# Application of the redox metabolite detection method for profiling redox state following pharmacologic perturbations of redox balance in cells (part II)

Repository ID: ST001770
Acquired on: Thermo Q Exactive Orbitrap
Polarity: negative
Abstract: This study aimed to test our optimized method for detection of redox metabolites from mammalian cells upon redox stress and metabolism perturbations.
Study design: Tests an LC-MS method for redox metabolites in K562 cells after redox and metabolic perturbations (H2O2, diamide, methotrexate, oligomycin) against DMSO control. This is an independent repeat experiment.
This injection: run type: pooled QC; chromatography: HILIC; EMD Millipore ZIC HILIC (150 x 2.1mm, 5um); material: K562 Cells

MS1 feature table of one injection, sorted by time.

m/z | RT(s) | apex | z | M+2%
326.852 | 1169 | 6.5e5 | 1 | 13
382.819 | 1169 | 4.8e5 | - | -
448.790 | 1169 | 4.2e5 | - | -
488.783 | 1169 | 2.1e5 | - | -
504.757 | 1169 | 1.9e5 | - | -
570.730 | 1169 | 1.7e5 | - | -
178.934 | 1169 | 1.5e5 | - | -
610.724 | 1169 | 9.9e4 | - | -
692.670 | 1169 | 9.6e4 | - | -
384.817 | 1169 | 8.5e4 | - | -
450.788 | 1169 | 8.4e4 | - | -
222.924 | 1169 | 7.0e4 | - | -
130.051 | 1169 | 6.2e4 | - | -
170.997 | 1169 | 6.0e4 | - | -
464.764 | 1170 | 2.9e5 | 1 | 25
586.704 | 1170 | 1.2e5 | - | -
626.698 | 1170 | 6.6e4 | - | -
94.981 | 1171 | 8.7e5 | - | -
342.826 | 1171 | 6.8e5 | 1 | 24
156.952 | 1171 | 3.6e5 | - | -
128.035 | 1171 | 3.5e5 | - | -
200.942 | 1171 | 3.4e5 | - | -
94.993 | 1171 | 3.3e5 | - | -
520.731 | 1171 | 1.6e5 | - | -
184.930 | 1171 | 6.7e4 | - | -
522.729 | 1171 | 6.2e4 | - | -
642.671 | 1171 | 5.7e4 | - | -
182.931 | 1174 | 9.5e5 | - | -
95.986 | 1174 | 8.1e5 | - | -
398.793 | 1174 | 4.2e5 | 1 | 24
480.738 | 1174 | 3.3e5 | 1 | 45
140.940 | 1174 | 2.2e5 | - | -
618.653 | 1174 | 2.0e5 | - | -
536.705 | 1174 | 1.8e5 | - | -
602.677 | 1174 | 1.5e5 | - | -
538.702 | 1174 | 1.0e5 | - | -
580.695 | 1174 | 9.9e4 | - | -
756.566 | 1174 | 9.8e4 | - | -
620.651 | 1174 | 8.2e4 | - | -
238.898 | 1176 | 6.2e4 | - | -
320.844 | 1177 | 2.9e5 | - | -
116.963 | 1178 | 1.6e5 | - | -
116.955 | 1178 | 1.5e5 | - | -
872.497 | 1178 | 8.2e4 | - | -
194.908 | 1178 | 8.2e4 | - | -
774.540 | 1178 | 8.0e4 | - | -
696.628 | 1178 | 6.1e4 | - | -
414.767 | 1180 | 9.3e5 | 1 | 33
496.712 | 1180 | 5.8e5 | 1 | 44
634.627 | 1180 | 2.4e5 | - | -
458.757 | 1180 | 2.2e5 | - | -
596.669 | 1180 | 2.0e5 | 1 | 61
161.953 | 1180 | 1.9e5 | - | -
636.624 | 1180 | 1.7e5 | 1 | 23
538.728 | 1180 | 1.2e5 | - | -
554.678 | 1180 | 1.1e5 | - | -
254.863 | 1180 | 1.1e5 | - | -
772.540 | 1180 | 1.0e5 | - | -
232.905 | 1180 | 9.2e4 | - | -
294.135 | 1180 | 8.9e4 | - | -
239.060 | 1180 | 8.2e4 | - | -
636.689 | 1180 | 8.1e4 | - | -
478.727 | 1180 | 7.8e4 | - | -
500.708 | 1180 | 6.9e4 | - | -
240.864 | 1180 | 6.4e4 | - | -
432.738 | 1181 | 6.7e5 | - | -
438.772 | 1181 | 3.6e5 | - | -
552.678 | 1181 | 2.0e5 | - | -
236.874 | 1181 | 1.2e5 | - | -
310.839 | 1181 | 8.9e4 | - | -
440.771 | 1181 | 5.8e4 | - | -
94.981 | 1182 | 8.2e5 | - | -
162.948 | 1182 | 6.0e5 | - | -
260.906 | 1182 | 3.9e5 | - | -
177.932 | 1182 | 1.6e5 | - | -
172.917 | 1182 | 1.5e5 | - | -
392.785 | 1182 | 1.4e5 | - | -
221.155 | 1182 | 1.1e5 | - | -
910.453 | 1182 | 1.1e5 | - | -
420.801 | 1182 | 1.1e5 | - | -
314.851 | 1182 | 1.1e5 | - | -
734.583 | 1182 | 9.6e4 | - | -
398.819 | 1182 | 9.6e4 | - | -
141.974 | 1182 | 9.5e4 | - | -
174.924 | 1182 | 9.1e4 | - | -
322.842 | 1182 | 7.9e4 | - | -
418.763 | 1182 | 7.6e4 | - | -
376.811 | 1182 | 7.1e4 | - | -
134.970 | 1182 | 6.5e4 | - | -
852.515 | 1182 | 5.9e4 | - | -
692.592 | 1183 | 6.9e4 | 1 | 42
216.916 | 1184 | 1.0e6 | - | -
436.774 | 1184 | 1.0e6 | 1 | -
74.968 | 1184 | 7.0e5 | - | -
514.684 | 1184 | 6.5e5 | - | -
612.645 | 1184 | 4.8e5 | - | -
298.862 | 1184 | 4.8e5 | - | -
172.926 | 1184 | 4.8e5 | - | -
254.872 | 1184 | 3.8e5 | - | -
240.858 | 1184 | 3.7e5 | - | -
650.600 | 1184 | 3.0e5 | 1 | -
536.730 | 1184 | 2.2e5 | 1 | -
378.770 | 1184 | 2.1e5 | - | -
570.652 | 1184 | 1.5e5 | - | -
218.914 | 1184 | 1.5e5 | - | -
574.687 | 1184 | 1.5e5 | - | -
674.647 | 1184 | 1.3e5 | - | -
516.682 | 1184 | 1.3e5 | - | -
712.602 | 1184 | 1.3e5 | - | -
300.860 | 1184 | 1.2e5 | - | -
162.954 | 1184 | 1.2e5 | - | -
256.870 | 1184 | 1.0e5 | - | -
926.426 | 1184 | 1.0e5 | - | -
576.686 | 1184 | 8.8e4 | - | -
97.984 | 1184 | 8.2e4 | - | -
736.582 | 1184 | 6.8e4 | - | -
394.783 | 1184 | 6.1e4 | - | -
676.645 | 1184 | 6.0e4 | - | -
474.730 | 1186 | 5.9e5 | 1 | 54
338.816 | 1187 | 7.4e5 | - | -
614.643 | 1187 | 2.7e5 | 1 | 28
98.949 | 1187 | 1.2e5 | - | -
236.851 | 1187 | 1.2e5 | - | -
888.472 | 1187 | 9.8e4 | - | -
160.943 | 1187 | 6.7e4 | - | -
91.022 | 1189 | 8.2e5 | - | -
568.653 | 1189 | 3.3e5 | 1 | -
652.598 | 1189 | 2.3e5 | 1 | 27
750.560 | 1189 | 1.5e5 | - | -
434.737 | 1189 | 1.5e5 | - | -
293.831 | 1189 | 1.5e5 | - | -
752.558 | 1189 | 1.4e5 | - | -
337.821 | 1189 | 1.3e5 | - | -
788.514 | 1189 | 1.3e5 | - | -
928.425 | 1189 | 1.1e5 | - | -
890.470 | 1189 | 1.1e5 | - | -
790.513 | 1189 | 9.8e4 | - | -
714.600 | 1189 | 9.5e4 | - | -
340.814 | 1189 | 8.3e4 | - | -
242.895 | 1189 | 7.8e4 | - | -
272.838 | 1189 | 6.8e4 | - | -
116.964 | 1191 | 1.5e5 | - | -
850.517 | 1191 | 6.9e4 | - | -
253.145 | 1193 | 6.4e4 | - | -
236.125 | 1193 | 5.9e4 | - | -
143.108 | 1195 | 5.7e5 | - | -
115.076 | 1198 | 3.3e5 | - | -
912.450 | 1198 | 6.0e4 | - | -
94.981 | 1200 | 8.2e5 | - | -
118.958 | 1202 | 9.5e5 | - | -
128.035 | 1204 | 3.0e5 | - | -
113.024 | 1206 | 5.9e4 | - | -
94.981 | 1208 | 8.2e5 | - | -
618.653 | 1208 | 8.6e4 | 1 | -
224.166 | 1208 | 6.7e4 | - | -
480.738 | 1210 | 1.5e5 | - | -
235.122 | 1211 | 3.5e5 | - | -
398.793 | 1211 | 2.0e5 | 1 | 30
129.019 | 1211 | 1.9e5 | - | -
80.965 | 1211 | 1.8e5 | - | -
135.030 | 1211 | 1.6e5 | - | -
482.736 | 1211 | 6.9e4 | - | -
602.677 | 1212 | 5.8e4 | - | -
143.108 | 1215 | 5.3e5 | - | -
94.993 | 1215 | 4.2e5 | - | -
128.035 | 1215 | 3.3e5 | - | -
342.826 | 1215 | 3.0e5 | - | -
89.024 | 1215 | 2.6e5 | - | -
520.731 | 1215 | 7.9e4 | - | -
464.764 | 1216 | 1.2e5 | - | -
344.824 | 1216 | 6.6e4 | - | -
121.030 | 1217 | 2.9e5 | - | -
101.024 | 1217 | 1.4e5 | - | -
382.819 | 1218 | 1.5e5 | - | -
72.970 | 1219 | 5.5e5 | - | -
260.880 | 1219 | 3.7e5 | - | -
448.790 | 1219 | 8.5e4 | - | -
298.877 | 1219 | 7.0e4 | - | -
326.852 | 1222 | 1.8e5 | - | -
204.913 | 1224 | 5.3e5 | - | -
216.931 | 1224 | 6.4e4 | - | -
432.816 | 1224 | 6.0e4 | - | -
94.993 | 1226 | 4.4e5 | - | -
366.845 | 1226 | 1.2e5 | - | -
282.903 | 1228 | 7.2e4 | - | -
244.906 | 1232 | 2.5e5 | - | -
94.993 | 1233 | 5.1e5 | - | -
143.108 | 1233 | 4.7e5 | - | -
135.030 | 1233 | 1.6e5 | - | -
94.981 | 1235 | 7.2e5 | - | -
100.986 | 1241 | 3.9e5 | - | -
94.993 | 1244 | 5.1e5 | - | -
121.030 | 1244 | 3.7e5 | - | -
111.009 | 1244 | 1.3e5 | - | -
